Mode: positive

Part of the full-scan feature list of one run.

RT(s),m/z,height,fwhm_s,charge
2,137.969,5.1e0,3,-
3,107.953,6.1e0,5,-
5,195.920,5.1e0,2,-
6,135.955,1.4e1,3,-
6,158.011,8.1e0,3,-
6,117.944,1.6e1,5,-
7,118.951,9.1e0,5,-
7,102.021,4.1e0,4,-
8,102.099,2.3e1,9,-
8,149.956,7.3e0,4,-
9,128.957,2.5e1,5,-
9,145.971,1.1e1,4,-
9,258.899,9.1e0,4,-
9,111.977,8.1e0,2,-
10,100.510,5.1e0,7,-
10,184.997,6.1e0,3,-
11,112.967,1.1e1,2,-
11,128.035,6.1e0,3,-
12,155.010,2.9e1,9,-
12,106.997,4.1e0,4,-
13,135.950,1.4e1,6,-
13,143.968,2.5e1,10,-
14,128.959,2.4e1,10,-
14,117.940,1.9e1,10,-
14,111.975,6.4e0,5,-
15,114.975,1.0e1,7,-
15,111.033,7.1e0,5,-
17,140.970,5.1e0,3,-
17,139.966,1.6e1,5,-
18,121.131,5.1e0,4,-
18,130.013,5.4e0,4,-
18,303.897,5.1e0,16,-
19,201.015,1.1e1,5,-
19,160.991,9.8e0,3,-
19,111.030,6.1e0,4,-
19,153.960,4.1e0,3,-
21,155.009,3.1e1,21,-
21,135.951,1.5e1,4,-
21,114.974,7.1e0,5,-
22,145.933,1.5e1,8,-
22,118.949,1.5e1,10,-
22,102.096,2.1e1,28,-
22,102.960,4.1e0,5,-
23,143.969,2.4e1,6,-
23,107.954,6.2e0,3,-
23,186.960,1.3e1,4,-
24,139.035,8.1e0,5,-
25,241.891,7.1e0,5,-
26,107.961,7.0e0,2,-
27,135.949,1.6e1,7,-
27,195.918,4.1e0,4,-
27,453.778,4.1e0,3,-
28,130.974,2.7e1,16,-
28,141.009,4.1e0,5,-
28,143.966,2.0e1,4,-
28,118.950,1.4e1,6,-
29,158.967,4.4e1,11,-
29,185.995,1.6e1,3,-
29,145.955,2.1e1,4,-
29,117.942,1.9e1,11,-
29,149.957,5.1e0,5,-
29,149.027,4.1e0,2,-
31,201.019,9.8e0,6,-
32,128.957,2.4e1,8,-
32,159.976,7.6e0,8,-
32,142.969,2.2e1,6,-
36,117.937,1.5e1,2,-
37,118.947,1.3e1,5,-
37,160.998,7.1e0,4,-
38,195.924,4.1e0,5,-
39,139.971,1.5e1,8,-
40,158.974,2.6e1,5,-
40,303.901,7.1e0,5,-
42,146.173,3.6e1,4,-
42,153.044,1.7e1,4,-
42,157.035,1.1e1,4,-
42,442.893,2.2e1,3,-
43,100.030,4.4e1,4,-
43,116.994,2.1e1,4,-
43,274.983,2.1e1,3,-
43,512.830,9.1e0,4,-
44,105.008,3.1e1,4,-
47,1107.507,4.4e1,3,-
47,1536.325,3.7e1,3,-
48,1099.510,3.0e1,4,-
50,176.898,3.6e1,3,-
50,133.066,3.2e1,3,-
51,120.072,3.3e1,3,-
52,118.091,3.6e1,3,-
52,252.986,1.9e1,3,-
53,130.971,1.2e1,3,-
55,351.072,2.7e1,5,-
56,187.114,2.7e1,3,-
56,133.069,2.3e1,6,-
56,204.098,2.3e1,4,-
57,1080.282,4.2e1,3,-
57,189.045,2.4e1,5,-
57,456.071,1.3e1,3,-
57,106.056,1.2e1,5,-
57,112.053,1.8e1,4,-
